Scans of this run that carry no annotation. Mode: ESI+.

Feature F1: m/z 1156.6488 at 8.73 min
229.2768 6
498.3907 33
499.3976 18
534.3608 18
535.2661 6
535.3745 6
536.2770 15
536.3549 8
537.2723 8
591.2623 4
606.2875 6
613.2218 6
623.2848 11
624.2875 9
625.3362 6
627.2549 7
642.3041 4
645.1616 6
645.2047 8
645.2686 100
646.1908 5
646.2706 58
647.2713 11
651.3152 6
655.4020 4
658.2509 5
1156.6423 8

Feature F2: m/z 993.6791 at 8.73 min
277.2420 5
400.1921 5
412.3156 20
413.3171 6
446.3165 5
482.2993 6
486.3942 10
487.3941 6
498.2784 6
498.3924 100
499.3922 31
500.3575 5
500.3999 17
522.3630 6
534.3694 47
535.2614 6
535.3681 21
536.2654 6
536.3661 20
537.3136 4
537.3621 7
538.3529 5

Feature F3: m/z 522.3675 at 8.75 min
400.3169 60
401.3205 14
486.3908 100
487.3920 26
488.3975 6
522.3676 64

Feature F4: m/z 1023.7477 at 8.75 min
193.1932 5
400.3177 10
486.3910 100
487.3931 40
488.3961 6
494.3710 9
512.3856 21
513.3817 6
522.3680 80
523.3723 25
524.3657 24
525.3661 5
526.3661 5

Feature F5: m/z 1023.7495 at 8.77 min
152.1419 7
153.1256 12
170.1547 12
193.1929 30
261.2523 6
271.2378 8
306.2779 5
325.2238 7
390.3289 9
400.3168 12
401.3198 5
426.3176 5
458.3972 34
459.4066 17
478.7528 7
486.3914 100
487.3965 41
488.3985 11
494.3724 45
495.3836 14
496.3684 22
498.3911 40
499.3907 9
512.3854 35
513.3853 13
514.3846 34
515.3837 6
517.2562 7
522.3647 64
522.7668 7
523.3699 14
524.3674 16
526.3760 5
528.3986 8
534.3685 14
535.3648 5

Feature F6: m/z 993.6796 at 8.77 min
364.1737 6
364.3214 9
412.3155 13
413.3137 5
446.3214 10
482.2917 4
486.3819 6
498.3890 100
499.3947 32
500.3941 12
530.3219 7
534.3662 80
535.2756 5
535.3671 39
536.3647 27
537.3640 11
538.3514 5
887.4974 5
989.4445 5

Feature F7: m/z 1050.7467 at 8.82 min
412.3186 5
498.3908 100
499.3944 48
500.3958 12
534.3662 60
535.3700 33
536.3660 43
537.3679 21

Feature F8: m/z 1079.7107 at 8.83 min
412.3136 9
496.3760 10
498.3908 79
498.5738 5
499.3431 7
499.3882 32
500.3945 7
532.0370 6
532.2325 4
532.3508 100
533.3032 7
533.3541 46
534.2573 10
534.3632 81
535.2722 5
535.3689 33
536.2775 6
536.3629 27
536.4357 6
565.3809 5
568.3259 69
569.3289 27
570.3217 41
570.4046 5
570.5438 6
571.2924 4
571.3280 9
572.3260 7

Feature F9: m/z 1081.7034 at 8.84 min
412.3196 10
446.2732 8
448.2712 8
496.3705 11
498.3897 67
499.3919 26
500.4006 10
532.3506 100
533.3547 42
534.2737 10
534.3613 74
535.2634 4
535.3669 31
536.3019 8
536.3639 32
537.3707 6
568.3282 65
568.4164 7
569.3326 33
570.3217 50
571.3282 10
572.3325 7
573.3111 5
577.3392 5

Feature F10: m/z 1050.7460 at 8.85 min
498.3904 100
499.3922 44
500.3966 11
534.3665 54
535.3691 28
536.3643 46
537.3685 18
538.3700 4

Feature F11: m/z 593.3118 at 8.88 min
189.0039 6
299.1352 5
435.2193 9
436.2273 6
447.2174 12
448.2193 7
449.1961 6
449.2349 8
450.2385 6
460.2205 12
461.2346 6
463.2108 11
475.2451 5
477.2249 17
478.2296 10
479.2375 5
491.2425 6
495.2830 6
499.2249 6
505.2562 6
521.2154 8
522.2149 5
523.2206 6
523.2682 7
533.1927 6
533.2486 37
534.2551 13
535.2503 9
536.2427 8
537.2452 5
550.1989 5
550.2543 38
551.2632 23
552.2646 8
591.2687 10
593.3090 100

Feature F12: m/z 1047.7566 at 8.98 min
412.3173 6
414.3295 5
498.3914 91
499.3945 26
500.4054 100
501.4102 25
502.4114 7
534.3674 72
535.3712 22
536.3797 83
537.3805 21
538.3818 17
539.3831 5

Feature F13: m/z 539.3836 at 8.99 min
117.0349 4
412.3132 5
413.3279 7
414.3337 51
415.3362 22
416.3418 4
436.2519 5
450.3503 4
465.2117 4
498.3859 17
499.3957 5
500.4049 100
500.4667 5
501.3228 5
501.4091 58
502.4123 9
520.3926 7
521.3967 9
522.3904 6
536.2715 5
536.3800 49
537.3826 36
539.3800 18

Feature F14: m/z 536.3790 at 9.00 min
412.3163 37
413.3207 16
414.3314 68
415.3361 27
435.2512 4
484.4095 5
498.3885 76
499.3932 36
500.4043 100
501.4081 24
502.4049 6
520.3893 8
534.3649 43
536.3788 92

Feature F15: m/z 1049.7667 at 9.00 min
412.3204 8
498.3886 95
499.3910 34
500.4052 100
501.4103 32
502.4197 4
534.3055 6
534.3657 79
535.3722 23
536.2621 4
536.3787 74
537.3821 48
538.3779 30
539.3862 9

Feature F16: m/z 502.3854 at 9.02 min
149.1328 4
197.0185 6
397.3494 6
467.3661 7
482.3734 8
483.3838 6
484.3628 4
502.3867 100

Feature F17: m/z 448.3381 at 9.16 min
143.0936 5
366.3357 100
367.3386 24
368.3415 4
448.3390 60

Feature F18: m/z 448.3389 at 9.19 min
366.3355 100
367.3393 23
448.3396 50

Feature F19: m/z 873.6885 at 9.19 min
133.0995 7
366.3349 55
367.3427 12
375.1163 7
428.1520 7
448.3382 100
449.2937 5
449.3463 32
450.3497 10
594.2821 6
654.2843 6
870.0210 7
871.4784 7
872.0038 4

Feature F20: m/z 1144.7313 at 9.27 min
500.4034 5
564.3029 5
580.3018 6
607.2922 6
623.3104 5
649.3015 22
650.3052 6
667.3121 100
668.3136 42
669.3211 13

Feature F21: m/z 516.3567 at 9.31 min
480.3808 100
481.3843 32
482.3894 6
496.3741 5
497.3794 5
516.3555 36

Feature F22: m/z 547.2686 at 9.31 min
174.0514 6
284.1487 6
446.2412 7
447.1868 7
458.2496 8
459.2292 8
461.1952 5
462.2102 5
472.2242 5
473.1985 14
474.2029 5
475.2036 6
476.1757 7
476.2213 19
477.2228 6
487.2404 9
488.2142 7
489.2229 11
490.2275 5
493.2627 5
503.2362 7
504.2476 14
505.2540 4
506.2716 4
512.4089 25
513.4020 6
515.2487 5
516.2518 10
517.2029 4
517.2650 6
518.2677 9
519.2741 11
532.2365 9
533.2498 5
544.4738 4
547.2699 100

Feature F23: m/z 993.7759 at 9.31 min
295.0129 4
414.3363 5
480.3806 100
480.5196 5
481.3824 30
500.4055 83
501.3304 4
501.4097 25
502.4053 5
516.3571 69
517.3630 20
518.3525 25
519.3546 5
547.1223 5
614.5261 4
991.7805 4

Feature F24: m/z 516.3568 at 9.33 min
480.3791 100
481.3806 29
482.3864 8
496.3740 7
516.3553 30

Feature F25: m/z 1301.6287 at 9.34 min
633.3072 30
634.3102 14
651.3173 100
652.3200 41
653.3226 8

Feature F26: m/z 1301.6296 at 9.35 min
633.3066 27
634.3103 13
651.3172 100
652.3204 38
653.3231 8

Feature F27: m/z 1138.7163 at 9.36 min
488.4023 18
673.2982 100
674.3016 39
675.3044 13

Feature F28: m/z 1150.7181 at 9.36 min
500.4084 22
501.4100 6
633.3054 5
634.3049 7
651.3160 10
652.3188 11
653.3112 5
673.2993 100
674.2990 48
675.3050 13

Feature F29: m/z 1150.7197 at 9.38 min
500.4054 22
501.4084 7
633.3094 5
651.3152 14
652.3154 6
673.2999 100
674.3043 43
675.3045 9
1150.7191 5

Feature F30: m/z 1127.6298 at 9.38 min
116.0761 5
477.3208 5
573.2857 5
601.2852 5
632.2421 5
633.3098 10
634.3134 4
651.3182 84
652.3239 39
653.3263 10
673.3005 100
674.3032 38
675.3104 16
691.2900 4

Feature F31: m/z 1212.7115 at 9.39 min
526.4222 35
527.4307 16
562.4002 26
563.4039 8
564.3943 13
651.3170 7
652.3204 6
673.2079 5
673.2968 100
674.2998 47
675.3057 10
1212.7252 5

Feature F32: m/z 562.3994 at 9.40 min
190.1185 7
208.1360 7
276.1222 20
388.2443 8
412.1799 8
440.2977 7
440.3477 64
441.3548 30
447.2220 7
448.2708 6
450.2788 8
475.2150 11
492.2222 12
503.2404 29
504.2502 38
505.2536 20
507.2056 7
526.3070 10
526.4224 100
527.4213 25
528.4272 11
532.2546 8
535.2689 10
536.2734 5
560.3881 39
562.3984 97

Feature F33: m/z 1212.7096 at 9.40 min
502.3135 4
526.2521 4
526.4236 22
527.4256 11
528.4313 6
560.3876 5
562.3975 28
563.4053 12
564.4006 12
565.3973 8
631.2633 6
673.2987 100
674.2988 54
675.3089 11
1212.7074 5

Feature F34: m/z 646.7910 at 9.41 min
187.1033 5
234.1449 9
298.1580 4
459.1696 4
459.2110 12
473.2312 18
474.2912 4
485.2328 6
491.2437 4
503.2428 17
513.2335 5
515.2479 9
531.2386 29
541.2248 5
549.2468 10
559.2307 18
560.2316 5
563.2988 9
573.1223 6
573.2034 9
573.2848 100
573.4225 6
573.5366 4
574.2900 6
578.7579 4
581.2374 5
586.4028 8
591.2637 15
601.2863 31
601.3453 5
605.3118 5
609.2717 37
619.2900 10
619.8101 4
633.3048 69

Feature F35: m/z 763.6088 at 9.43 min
236.1461 18
281.1682 4
393.2965 100
394.2997 35
474.3767 14
475.3872 6
524.3907 4
760.6053 7
761.6125 10

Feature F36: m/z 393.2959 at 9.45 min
149.0219 100
150.0257 13
167.0339 26
393.2935 66

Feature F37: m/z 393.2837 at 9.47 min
134.0995 10
148.9950 12
149.0227 100
150.0295 12
167.0312 15
261.1516 5
279.1820 9
333.2862 6
391.1961 7
391.2794 96
393.2828 90

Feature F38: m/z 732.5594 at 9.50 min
144.1008 24
147.1132 8
162.1075 7
184.0714 11
200.1290 12
236.1489 58
237.1548 6
238.2493 10
245.1494 6
283.2763 10
286.1021 8
311.2545 10
391.2332 5
456.3676 28
474.3735 100
475.3794 25
496.3496 20
497.3700 8
498.3781 27
520.4878 5
538.5151 10
539.5242 7
556.5300 12
557.5273 9
559.3401 9
671.4504 7
732.5697 10

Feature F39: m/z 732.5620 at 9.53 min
144.0991 10
236.1496 80
237.1521 13
256.2632 18
265.2503 11
274.2749 19
301.1740 12
312.2901 10
445.1921 15
456.3700 49
472.3574 12
474.3795 100
475.3763 22
478.3505 12
480.3700 32
496.3647 17
497.3716 23
498.3777 20
520.5112 12
538.5150 30
540.5284 8
556.5343 16
557.5401 15
645.5141 12
714.5510 8
732.5707 21

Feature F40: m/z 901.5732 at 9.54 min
161.1375 8
306.9872 7
473.2005 8
492.2426 10
516.2388 8
517.2366 11
529.2265 11
532.2347 9
545.2213 45
546.2256 25
555.1983 10
560.2433 14
561.2487 74
562.2541 20
563.2457 11
564.2255 14
564.2704 17
573.2154 16
573.2499 15
574.2499 9
577.2845 15
589.2354 8
596.2607 11
605.2371 50
606.2433 25
607.1724 7
622.0724 7
622.2768 47
623.2844 100
624.2850 55
625.2429 7
625.2794 23
839.5540 9
883.5360 11
884.5442 10
901.5814 80

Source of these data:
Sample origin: Alcyonacea (coral)
Acquired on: maXis 4G
Study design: Extracts of coral samples and some cyanobacterial collections were profiled by LC-MS/MS for a GNPS molecular networking survey.
Preparation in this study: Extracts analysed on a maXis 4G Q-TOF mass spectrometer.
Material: coral extract
Method: maXis 4G, LC-MS/MS
Dataset: SIO coral
Repository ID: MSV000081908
